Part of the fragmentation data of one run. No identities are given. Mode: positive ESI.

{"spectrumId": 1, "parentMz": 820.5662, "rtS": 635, "moz": [87.044, 101.097, 175.134, 200.121, 226.951, 233.179, 337.104, 420.309, 525.865, 685.447, 733.307, 742.997, 803.229, 803.556, 806.899, 816.060, 816.574, 817.622, 817.706, 818.260, 818.578, 820.560], "h": [26, 27, 36, 37, 22, 24, 26, 26, 22, 32, 27, 26, 38, 23, 34, 23, 52, 29, 25, 27, 51, 100]}

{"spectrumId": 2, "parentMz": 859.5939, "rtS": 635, "moz": [438.286, 438.791, 467.313, 496.330, 496.831, 497.334, 525.345, 563.383, 583.393, 584.405, 641.451, 641.926, 670.464, 737.501, 795.547, 802.887, 803.214, 803.546, 803.905, 853.590, 855.593, 856.626], "h": [51, 40, 43, 48, 58, 40, 66, 40, 49, 43, 49, 52, 47, 64, 53, 82, 45, 89, 45, 100, 46, 57]}

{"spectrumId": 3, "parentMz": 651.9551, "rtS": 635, "moz": [337.105, 338.110, 648.435, 651.949], "h": [100, 20, 5, 10]}

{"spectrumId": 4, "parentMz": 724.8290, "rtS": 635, "moz": [81.032, 87.042, 165.107, 247.049, 326.962, 334.881, 337.109, 351.243, 393.133, 551.337, 664.454, 685.438, 686.438, 687.446, 706.167, 706.484, 720.838, 721.111, 721.506, 721.640, 722.512, 723.168], "h": [7, 18, 7, 5, 5, 5, 7, 5, 7, 7, 5, 100, 46, 7, 6, 17, 7, 5, 13, 5, 11, 16]}

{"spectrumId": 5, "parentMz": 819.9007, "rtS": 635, "moz": [87.043, 200.128, 337.108, 350.925, 366.143, 423.777, 468.546, 650.046, 685.428, 751.528, 755.013, 802.847, 806.210, 815.589, 816.058, 816.559, 816.930, 817.574, 818.081, 818.171, 818.254, 819.912], "h": [32, 40, 30, 18, 18, 18, 20, 16, 28, 21, 27, 19, 17, 28, 72, 58, 17, 18, 20, 19, 17, 100]}

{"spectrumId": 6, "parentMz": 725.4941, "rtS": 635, "moz": [87.044, 117.094, 145.087, 226.948, 365.147, 545.370, 663.458, 685.357, 685.437, 686.439, 687.448, 706.158, 706.486, 707.486, 722.520, 723.164, 723.455, 723.502, 723.555, 723.629, 723.738, 725.486], "h": [16, 6, 9, 7, 8, 7, 8, 9, 100, 45, 16, 9, 15, 8, 11, 16, 12, 11, 7, 9, 11, 21]}

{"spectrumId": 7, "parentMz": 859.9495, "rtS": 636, "moz": [99.079, 115.074, 438.287, 467.315, 496.329, 525.360, 554.368, 554.879, 603.408, 612.411, 670.470, 679.450, 719.505, 737.506, 758.023, 803.218, 803.542, 816.949, 853.599, 853.947, 857.966, 859.944], "h": [21, 18, 20, 25, 23, 36, 22, 23, 19, 18, 25, 17, 16, 31, 16, 34, 21, 19, 20, 26, 27, 100]}

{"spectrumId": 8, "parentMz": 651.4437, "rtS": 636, "moz": [337.105, 338.109, 648.097, 648.441, 649.427, 651.446], "h": [100, 20, 5, 6, 4, 14]}

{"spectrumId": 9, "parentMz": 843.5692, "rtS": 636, "moz": [87.043, 158.124, 226.952, 337.103, 573.378, 615.755, 758.006, 798.551, 803.536, 821.901, 822.234, 825.577, 840.262, 840.333, 840.577, 840.878, 840.932, 841.094, 841.230, 841.586, 841.909, 843.570], "h": [16, 12, 13, 25, 15, 15, 14, 15, 32, 15, 15, 14, 14, 23, 28, 16, 27, 27, 57, 60, 52, 100]}

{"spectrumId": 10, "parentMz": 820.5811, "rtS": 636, "moz": [87.044, 157.124, 203.125, 373.251, 445.250, 481.305, 510.315, 559.524, 802.884, 803.227, 803.570, 815.636, 816.546, 816.584, 816.800, 817.060, 817.547, 817.901, 818.268, 818.567, 818.920, 820.576], "h": [34, 26, 36, 23, 19, 19, 19, 24, 52, 41, 20, 22, 21, 25, 19, 20, 20, 24, 34, 23, 19, 100]}

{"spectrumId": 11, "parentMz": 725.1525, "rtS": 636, "moz": [87.043, 99.080, 258.190, 287.187, 313.195, 316.705, 337.109, 365.138, 569.376, 685.441, 686.441, 687.441, 690.478, 706.488, 706.817, 707.475, 710.476, 722.500, 723.169, 723.499, 723.619, 725.153], "h": [11, 7, 6, 8, 6, 6, 8, 6, 7, 100, 68, 7, 8, 14, 7, 6, 8, 9, 11, 21, 8, 50]}

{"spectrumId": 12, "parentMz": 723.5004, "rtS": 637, "moz": [87.041, 117.089, 166.909, 167.099, 173.077, 200.108, 296.868, 337.102, 360.737, 374.248, 439.198, 642.444, 663.476, 685.438, 686.443, 687.453, 691.428, 705.453, 713.475, 720.011, 721.500, 721.845], "h": [10, 5, 5, 5, 6, 5, 8, 6, 6, 6, 8, 6, 5, 100, 24, 13, 6, 6, 9, 8, 22, 10]}

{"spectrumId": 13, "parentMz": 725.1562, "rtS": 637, "moz": [81.033, 87.044, 117.092, 175.131, 214.852, 233.179, 258.163, 319.216, 685.439, 686.445, 687.444, 705.452, 706.137, 706.818, 721.471, 721.505, 722.464, 722.537, 723.159, 723.498, 723.606, 725.150], "h": [5, 14, 9, 5, 5, 9, 10, 6, 88, 33, 8, 6, 11, 9, 8, 11, 5, 7, 20, 21, 6, 100]}

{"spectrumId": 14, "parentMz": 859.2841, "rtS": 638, "moz": [99.084, 215.149, 380.246, 389.252, 438.287, 467.312, 467.812, 496.335, 505.336, 525.854, 554.372, 584.406, 679.456, 699.977, 737.501, 802.886, 803.238, 803.562, 853.597, 855.611, 857.636, 859.289], "h": [25, 25, 25, 28, 27, 35, 27, 30, 30, 25, 43, 25, 25, 35, 31, 30, 28, 26, 27, 25, 28, 100]}

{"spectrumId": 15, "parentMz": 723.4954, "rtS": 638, "moz": [81.032, 87.043, 117.093, 200.120, 203.123, 215.150, 216.920, 226.956, 325.217, 394.240, 663.458, 685.434, 686.444, 705.819, 720.000, 720.132, 720.606, 720.787, 721.396, 721.509, 721.640, 723.499], "h": [7, 29, 13, 11, 9, 8, 7, 9, 9, 10, 12, 100, 51, 8, 9, 12, 8, 9, 8, 34, 8, 62]}

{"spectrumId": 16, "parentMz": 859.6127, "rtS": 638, "moz": [87.044, 117.096, 313.200, 409.270, 438.793, 467.314, 496.331, 525.349, 554.372, 583.905, 612.422, 612.918, 670.961, 795.547, 802.886, 803.214, 815.582, 853.599, 854.601, 857.636, 857.955, 859.612], "h": [18, 13, 15, 14, 19, 17, 27, 18, 16, 14, 14, 15, 14, 14, 40, 24, 14, 25, 14, 29, 17, 100]}

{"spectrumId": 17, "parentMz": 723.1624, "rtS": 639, "moz": [87.043, 117.094, 200.119, 203.129, 215.142, 287.188, 353.920, 359.206, 365.130, 447.330, 475.300, 685.441, 686.443, 687.434, 707.453, 710.468, 720.005, 720.499, 721.156, 721.505, 723.153], "h": [69, 27, 17, 17, 12, 10, 14, 11, 16, 11, 11, 100, 39, 12, 13, 10, 14, 27, 11, 40, 59]}

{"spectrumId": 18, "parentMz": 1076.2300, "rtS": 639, "moz": [81.033, 87.044, 171.104, 213.112, 261.077, 273.093, 316.203, 359.208, 393.879, 527.126, 640.440, 725.792, 791.579, 990.181, 1000.736, 1050.745, 1053.203, 1072.349, 1073.256, 1073.755, 1074.262, 1076.228], "h": [7, 14, 5, 7, 6, 5, 4, 4, 4, 4, 6, 4, 5, 5, 6, 6, 6, 6, 23, 23, 14, 100]}

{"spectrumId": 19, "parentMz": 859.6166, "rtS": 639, "moz": [115.073, 117.089, 337.114, 409.272, 438.294, 447.296, 467.307, 496.323, 525.845, 554.376, 612.418, 728.531, 737.500, 738.505, 802.905, 803.220, 803.892, 853.607, 854.601, 855.596, 856.579, 859.618], "h": [13, 20, 15, 14, 34, 23, 16, 17, 14, 28, 13, 14, 17, 14, 17, 27, 15, 25, 14, 16, 26, 100]}

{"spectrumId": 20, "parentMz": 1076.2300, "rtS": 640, "moz": [87.043, 203.127, 216.091, 299.165, 410.059, 662.136, 669.929, 850.277, 959.657, 966.125, 980.801, 997.413, 1017.231, 1037.697, 1052.717, 1053.201, 1053.728, 1063.172, 1073.254, 1073.751, 1074.253, 1076.227], "h": [6, 5, 2, 3, 3, 3, 3, 4, 3, 3, 3, 3, 3, 4, 5, 4, 3, 3, 10, 34, 10, 100]}

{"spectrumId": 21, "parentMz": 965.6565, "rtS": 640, "moz": [101.072, 101.096, 117.093, 157.127, 226.953, 532.986, 803.229, 815.544, 822.231, 921.620, 929.372, 942.656, 945.893, 954.809, 961.136, 961.650, 962.152, 962.662, 962.738, 963.175, 963.678, 965.662], "h": [11, 10, 9, 11, 14, 8, 14, 9, 11, 16, 11, 25, 9, 10, 9, 34, 9, 10, 11, 37, 25, 100]}

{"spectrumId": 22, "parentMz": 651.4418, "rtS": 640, "moz": [337.106, 338.109, 648.439, 649.404, 651.446], "h": [100, 26, 6, 3, 11]}

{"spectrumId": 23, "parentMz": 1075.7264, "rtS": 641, "moz": [81.029, 87.045, 213.085, 337.097, 443.831, 539.721, 649.407, 763.250, 822.815, 835.553, 1053.143, 1053.220, 1053.275, 1053.724, 1054.123, 1070.544, 1071.727, 1073.139, 1073.246, 1073.753, 1073.872, 1075.725], "h": [8, 20, 4, 3, 3, 4, 3, 4, 4, 4, 4, 6, 4, 12, 4, 6, 4, 4, 29, 31, 3, 100]}

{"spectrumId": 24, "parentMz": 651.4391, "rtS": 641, "moz": [337.105, 338.110, 648.451, 651.437], "h": [100, 23, 9, 16]}

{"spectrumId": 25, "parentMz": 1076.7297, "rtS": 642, "moz": [81.032, 87.044, 100.089, 145.084, 200.124, 203.118, 216.969, 226.950, 319.204, 365.149, 417.248, 473.288, 989.139, 1053.721, 1073.240, 1073.658, 1073.755, 1074.082, 1074.252, 1074.526, 1074.742, 1076.734], "h": [5, 14, 5, 10, 9, 4, 5, 5, 4, 4, 4, 4, 5, 5, 26, 11, 60, 5, 19, 5, 15, 100]}

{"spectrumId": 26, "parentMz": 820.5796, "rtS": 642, "moz": [87.043, 99.081, 226.942, 258.166, 360.757, 540.342, 612.431, 669.442, 765.519, 769.880, 783.036, 787.059, 803.228, 803.544, 803.889, 816.868, 817.072, 818.111, 818.249, 818.572, 818.922, 820.588], "h": [70, 28, 31, 26, 22, 22, 21, 32, 29, 22, 30, 26, 28, 37, 21, 29, 31, 21, 28, 28, 55, 100]}

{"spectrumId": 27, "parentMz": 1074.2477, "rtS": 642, "moz": [87.044, 157.119, 198.124, 200.124, 200.853, 206.141, 272.164, 314.235, 327.688, 430.922, 648.398, 748.457, 911.384, 987.669, 989.662, 1023.704, 1052.686, 1053.715, 1054.237, 1070.783, 1071.244, 1074.247], "h": [32, 29, 23, 62, 22, 23, 24, 25, 25, 23, 25, 35, 26, 33, 23, 25, 25, 41, 27, 26, 31, 100]}

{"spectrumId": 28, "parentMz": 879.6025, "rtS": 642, "moz": [87.047, 89.043, 235.162, 323.144, 337.106, 586.411, 742.531, 821.746, 823.245, 860.923, 861.283, 861.598, 861.950, 862.281, 875.095, 875.371, 875.709, 876.623, 876.951, 877.292, 877.727, 877.945], "h": [25, 25, 28, 23, 23, 25, 30, 27, 25, 48, 37, 100, 24, 46, 30, 25, 23, 37, 35, 26, 35, 99]}

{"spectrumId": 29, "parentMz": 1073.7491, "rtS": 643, "moz": [87.043, 88.046, 226.952, 261.175, 274.211, 345.235, 447.816, 488.310, 582.123, 647.642, 822.560, 893.539, 894.896, 919.315, 959.919, 989.183, 1031.229, 1052.713, 1053.731, 1071.027, 1071.287, 1073.756], "h": [65, 21, 14, 25, 14, 12, 12, 12, 13, 12, 14, 12, 14, 13, 14, 21, 14, 51, 19, 16, 26, 100]}

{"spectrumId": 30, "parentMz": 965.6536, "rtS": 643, "moz": [157.127, 261.133, 274.917, 337.113, 352.246, 705.451, 861.261, 882.220, 885.599, 909.936, 921.612, 922.599, 930.646, 931.197, 942.659, 943.646, 961.150, 961.666, 962.642, 963.197, 963.679, 965.664], "h": [14, 8, 7, 7, 8, 7, 15, 7, 10, 7, 9, 8, 13, 8, 7, 8, 19, 19, 9, 25, 19, 100]}

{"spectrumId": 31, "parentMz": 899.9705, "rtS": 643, "moz": [182.898, 247.823, 324.236, 461.302, 559.512, 560.523, 587.525, 641.873, 699.989, 730.288, 757.514, 834.083, 846.802, 853.596, 879.086, 879.606, 880.268, 887.846, 894.402, 895.601, 897.985, 898.307], "h": [21, 21, 26, 27, 47, 20, 20, 22, 25, 19, 22, 31, 24, 21, 20, 21, 20, 19, 20, 21, 21, 100]}

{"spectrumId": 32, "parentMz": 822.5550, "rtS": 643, "moz": [81.032, 87.046, 99.079, 200.124, 331.229, 365.761, 538.348, 559.871, 685.448, 802.892, 803.234, 803.572, 803.904, 806.569, 815.259, 818.596, 818.922, 819.275, 819.903, 820.243, 820.569, 820.909], "h": [11, 26, 21, 23, 10, 10, 12, 10, 12, 13, 17, 10, 13, 11, 10, 11, 14, 13, 54, 72, 100, 46]}

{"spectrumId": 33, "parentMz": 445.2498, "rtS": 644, "moz": [90.977, 151.004, 173.077, 177.028, 226.948, 238.913, 257.080, 277.046, 279.161, 308.953, 315.098, 371.233, 379.043, 379.943, 389.175, 399.240, 404.978, 438.859, 443.198, 443.231, 443.280, 443.336], "h": [53, 28, 32, 49, 76, 36, 33, 28, 32, 32, 57, 31, 36, 26, 49, 43, 31, 31, 36, 33, 87, 100]}

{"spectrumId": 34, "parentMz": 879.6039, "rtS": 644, "moz": [159.139, 191.186, 215.144, 226.966, 295.856, 365.139, 385.200, 562.696, 576.301, 782.772, 803.237, 811.377, 827.586, 844.055, 860.938, 861.276, 861.587, 861.941, 862.610, 876.637, 877.269, 877.943], "h": [34, 32, 34, 47, 33, 52, 33, 42, 35, 33, 36, 33, 34, 53, 90, 100, 38, 37, 38, 57, 39, 74]}

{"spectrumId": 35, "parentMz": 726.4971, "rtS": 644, "moz": [87.044, 99.080, 117.091, 200.122, 203.126, 229.144, 258.170, 315.202, 685.433, 686.445, 687.432, 723.165, 723.499, 723.828, 724.001, 724.181, 724.514, 724.813, 726.500], "h": [18, 3, 7, 5, 4, 3, 4, 5, 23, 12, 7, 16, 19, 17, 6, 8, 9, 100, 12]}

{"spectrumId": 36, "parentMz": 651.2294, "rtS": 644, "moz": [337.105, 338.109, 438.292, 647.432, 648.099, 648.445, 649.403], "h": [100, 24, 4, 5, 3, 7, 4]}

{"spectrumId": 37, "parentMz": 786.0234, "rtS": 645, "moz": [87.044, 106.967, 132.988, 187.038, 445.238, 495.312, 504.289, 723.318, 761.053, 767.774, 768.828, 782.036, 782.845, 783.042, 783.196, 783.542, 783.696, 783.865, 784.034, 784.183, 784.485, 786.015], "h": [13, 10, 16, 15, 14, 12, 12, 11, 11, 13, 10, 11, 24, 23, 26, 63, 19, 37, 13, 14, 22, 100]}

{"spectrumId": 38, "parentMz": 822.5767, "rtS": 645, "moz": [81.030, 87.044, 175.137, 229.144, 287.184, 311.816, 337.109, 494.365, 685.438, 713.958, 802.882, 803.218, 803.559, 803.875, 819.071, 819.590, 819.897, 820.170, 820.235, 820.563, 820.910, 821.056], "h": [15, 34, 18, 27, 15, 17, 18, 15, 21, 19, 28, 64, 33, 16, 20, 23, 97, 16, 100, 84, 61, 31]}

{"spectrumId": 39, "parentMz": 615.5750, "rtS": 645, "moz": [87.029, 87.047, 115.076, 143.191, 246.917, 261.167, 322.224, 337.100, 338.713, 358.045, 361.327, 559.534, 573.370, 595.033, 611.878, 612.390, 612.592, 612.900, 613.338, 613.402, 613.451, 615.580], "h": [14, 16, 10, 10, 13, 16, 12, 13, 10, 14, 10, 10, 12, 12, 27, 50, 12, 21, 21, 21, 13, 100]}

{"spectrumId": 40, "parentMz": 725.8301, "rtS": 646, "moz": [81.032, 87.044, 101.096, 117.090, 139.071, 175.132, 186.124, 200.116, 203.130, 233.174, 244.165, 273.191, 371.235, 685.433, 686.433, 722.188, 723.165, 723.325, 723.504, 723.833, 724.165, 725.828], "h": [6, 19, 6, 11, 4, 7, 4, 4, 4, 7, 5, 4, 4, 25, 16, 4, 24, 4, 39, 15, 20, 100]}

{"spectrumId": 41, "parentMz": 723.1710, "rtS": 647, "moz": [87.045, 117.089, 186.126, 200.121, 203.127, 215.145, 233.180, 258.165, 384.767, 417.240, 429.284, 531.294, 658.856, 685.435, 686.440, 720.491, 720.996, 721.147, 721.509, 721.589, 723.161], "h": [100, 20, 21, 16, 14, 13, 33, 23, 13, 20, 13, 16, 13, 99, 49, 20, 12, 12, 39, 21, 79]}

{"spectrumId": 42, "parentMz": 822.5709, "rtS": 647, "moz": [87.043, 215.150, 256.161, 279.194, 400.742, 409.780, 496.334, 526.369, 795.043, 802.534, 802.885, 803.541, 806.548, 818.566, 819.889, 820.176, 820.233, 820.561, 820.909, 821.004, 821.061, 822.563], "h": [13, 8, 7, 7, 7, 8, 8, 6, 8, 9, 17, 7, 7, 7, 15, 9, 53, 32, 31, 7, 22, 100]}

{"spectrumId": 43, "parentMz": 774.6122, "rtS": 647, "moz": [119.084, 137.103, 226.950, 272.986, 309.124, 341.213, 512.173, 601.399, 673.198, 706.632, 707.631, 708.634, 709.631, 716.453, 726.510, 748.793, 771.455, 771.507, 771.752, 772.015, 772.272, 772.928], "h": [10, 10, 27, 12, 9, 10, 10, 10, 12, 100, 47, 10, 11, 10, 11, 12, 12, 10, 10, 10, 9, 15]}

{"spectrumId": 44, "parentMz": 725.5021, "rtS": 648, "moz": [87.045, 99.081, 117.093, 175.133, 176.136, 186.121, 200.118, 258.164, 296.197, 337.104, 685.434, 686.440, 723.160, 723.499, 723.632, 723.840, 723.998, 725.496], "h": [12, 3, 5, 8, 3, 7, 3, 4, 3, 4, 26, 18, 11, 13, 4, 15, 4, 100]}

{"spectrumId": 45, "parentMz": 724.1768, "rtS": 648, "moz": [81.031, 87.041, 117.091, 135.954, 203.129, 215.148, 244.166, 247.835, 258.176, 545.364, 679.461, 685.438, 686.373, 686.437, 720.492, 721.505, 722.439, 722.500, 724.181], "h": [16, 17, 26, 14, 14, 14, 17, 18, 17, 14, 15, 100, 14, 61, 20, 20, 13, 20, 24]}

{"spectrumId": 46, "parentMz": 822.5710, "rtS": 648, "moz": [87.045, 115.075, 117.091, 157.119, 338.095, 373.249, 389.246, 399.263, 400.266, 685.421, 737.508, 802.868, 803.563, 818.601, 818.926, 819.579, 819.895, 820.240, 820.563, 820.912, 821.043, 822.566], "h": [15, 7, 19, 7, 12, 7, 7, 7, 7, 8, 8, 7, 7, 8, 18, 8, 40, 31, 37, 18, 21, 100]}

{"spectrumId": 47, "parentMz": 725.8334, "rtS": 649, "moz": [81.032, 87.044, 99.079, 117.090, 175.130, 198.121, 215.142, 244.167, 267.173, 431.279, 685.433, 686.440, 723.162, 723.264, 723.360, 723.486, 723.674, 723.840, 723.996, 724.182, 724.242, 725.830], "h": [4, 13, 4, 9, 5, 3, 4, 10, 5, 3, 33, 10, 11, 4, 3, 17, 4, 21, 7, 11, 4, 100]}

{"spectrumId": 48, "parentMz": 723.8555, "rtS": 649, "moz": [81.031, 87.044, 99.075, 115.958, 117.092, 215.139, 267.178, 316.192, 663.469, 675.449, 685.430, 686.437, 720.816, 721.466], "h": [15, 24, 16, 18, 22, 36, 21, 18, 15, 15, 100, 62, 15, 36]}

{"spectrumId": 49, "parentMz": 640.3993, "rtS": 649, "moz": [87.046, 89.056, 90.976, 101.068, 122.975, 158.965, 226.954, 258.174, 283.260, 329.213, 335.060, 337.103, 365.128, 366.173, 501.190, 573.235, 598.013, 617.402, 630.582, 638.076, 638.606, 638.887], "h": [83, 67, 65, 61, 39, 67, 58, 47, 76, 44, 40, 100, 57, 50, 42, 40, 46, 71, 39, 44, 40, 49]}

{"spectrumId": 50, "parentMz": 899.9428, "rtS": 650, "moz": [81.030, 87.044, 99.080, 175.131, 226.954, 247.833, 409.780, 559.516, 574.389, 587.565, 612.407, 641.425, 695.557, 728.488, 830.025, 855.554, 856.132, 879.105, 879.946, 884.905, 897.968, 898.297], "h": [38, 89, 58, 39, 44, 41, 36, 53, 36, 46, 46, 36, 40, 36, 37, 70, 45, 40, 43, 40, 100, 85]}

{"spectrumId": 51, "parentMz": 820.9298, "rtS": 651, "moz": [81.034, 99.080, 203.114, 279.199, 306.206, 389.268, 409.267, 409.773, 423.272, 496.329, 525.844, 554.368, 561.375, 615.575, 787.035, 797.545, 816.563, 817.547, 817.580, 817.876, 818.584, 819.312], "h": [67, 76, 54, 45, 59, 56, 43, 52, 44, 47, 50, 56, 56, 93, 46, 100, 44, 43, 43, 63, 69, 45]}

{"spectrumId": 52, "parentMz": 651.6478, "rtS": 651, "moz": [337.104, 338.029, 338.103, 648.115, 648.436, 649.389], "h": [100, 3, 14, 3, 7, 4]}

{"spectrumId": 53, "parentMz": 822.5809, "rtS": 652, "moz": [117.089, 331.210, 351.228, 397.296, 409.262, 525.854, 526.348, 604.406, 615.579, 679.485, 685.439, 719.478, 786.005, 795.539, 803.555, 804.571, 819.891, 820.156, 820.232, 820.560, 820.911, 821.061], "h": [27, 21, 23, 21, 30, 22, 20, 21, 27, 27, 19, 20, 27, 31, 27, 26, 65, 29, 46, 100, 93, 77]}

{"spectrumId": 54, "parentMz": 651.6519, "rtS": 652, "moz": [325.211, 337.103, 338.107, 339.114, 648.115, 648.442, 649.462], "h": [3, 100, 15, 3, 5, 9, 4]}

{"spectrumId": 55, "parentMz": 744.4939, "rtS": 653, "moz": [87.042, 244.161, 267.177, 276.951, 287.689, 295.852, 313.196, 417.268, 474.976, 626.408, 676.052, 703.481, 724.821, 725.155, 725.509, 725.833, 741.596, 741.992, 742.505, 742.620, 742.852, 744.494], "h": [40, 11, 9, 9, 10, 10, 13, 10, 11, 10, 10, 9, 10, 13, 14, 16, 16, 15, 66, 13, 66, 100]}

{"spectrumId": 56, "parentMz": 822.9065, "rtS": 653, "moz": [87.044, 158.963, 233.172, 269.136, 325.220, 337.100, 362.266, 438.278, 438.783, 447.298, 641.949, 786.490, 819.580, 819.908, 820.157, 820.227, 820.579, 820.830, 820.925, 821.052, 821.247, 822.904], "h": [8, 8, 8, 8, 10, 12, 9, 10, 9, 9, 8, 8, 8, 21, 7, 24, 25, 7, 35, 18, 29, 100]}

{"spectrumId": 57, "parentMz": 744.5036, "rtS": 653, "moz": [87.045, 177.127, 226.944, 229.145, 334.894, 411.291, 416.779, 433.297, 513.003, 529.296, 545.710, 568.373, 724.809, 725.495, 725.824, 741.495, 741.554, 741.615, 741.979, 742.505, 742.847, 744.496], "h": [12, 6, 6, 6, 10, 9, 6, 5, 5, 5, 6, 6, 7, 14, 9, 14, 7, 5, 6, 29, 35, 100]}

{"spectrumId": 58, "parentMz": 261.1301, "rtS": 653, "moz": [90.976, 164.035, 180.998, 191.010, 194.969, 245.091, 245.142, 261.131], "h": [23, 3, 6, 6, 5, 3, 6, 100]}

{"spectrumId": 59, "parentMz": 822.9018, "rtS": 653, "moz": [81.030, 226.955, 337.107, 365.139, 389.254, 409.272, 525.355, 554.386, 583.896, 612.422, 685.433, 786.014, 819.062, 819.266, 819.613, 819.889, 820.237, 820.576, 820.933, 821.054, 821.249, 822.901], "h": [8, 9, 8, 9, 9, 10, 10, 10, 14, 8, 8, 8, 7, 9, 9, 7, 14, 25, 35, 9, 24, 100]}

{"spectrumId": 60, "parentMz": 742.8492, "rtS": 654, "moz": [87.042, 115.075, 203.128, 286.865, 315.040, 319.211, 337.100, 369.227, 394.237, 399.267, 417.223, 544.370, 615.573, 654.634, 669.137, 671.615, 672.764, 702.424, 725.496, 739.510, 739.624, 742.849], "h": [45, 19, 11, 17, 13, 20, 19, 14, 13, 11, 15, 12, 11, 16, 15, 12, 11, 12, 14, 12, 14, 100]}

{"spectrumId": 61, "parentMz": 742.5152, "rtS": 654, "moz": [81.031, 87.044, 203.125, 285.862, 295.852, 315.192, 359.241, 429.272, 443.216, 615.577, 669.468, 696.629, 724.012, 739.489, 742.514], "h": [25, 72, 37, 20, 19, 19, 24, 31, 19, 26, 21, 20, 25, 28, 100]}

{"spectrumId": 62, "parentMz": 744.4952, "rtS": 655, "moz": [81.029, 87.043, 117.089, 124.098, 200.119, 203.126, 229.142, 233.172, 337.109, 365.127, 426.219, 616.590, 631.919, 725.835, 726.167, 741.191, 741.470, 741.513, 742.508, 742.596, 742.847, 744.497], "h": [6, 15, 4, 4, 9, 6, 10, 4, 6, 5, 3, 3, 4, 10, 4, 4, 7, 5, 32, 5, 32, 100]}

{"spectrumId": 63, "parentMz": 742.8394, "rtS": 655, "moz": [81.030, 87.043, 157.119, 200.120, 258.162, 287.183, 305.702, 345.221, 349.210, 414.263, 473.273, 479.079, 546.866, 567.376, 568.372, 729.479, 739.103, 739.504, 739.766, 740.849, 741.194, 742.846], "h": [53, 100, 37, 27, 39, 56, 26, 27, 26, 30, 35, 30, 30, 26, 38, 43, 28, 42, 28, 45, 38, 99]}

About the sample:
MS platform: maXis
Study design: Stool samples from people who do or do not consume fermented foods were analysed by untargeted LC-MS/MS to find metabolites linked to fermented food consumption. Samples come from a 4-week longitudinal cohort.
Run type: blank
Title: Danone fermentation study
MassIVE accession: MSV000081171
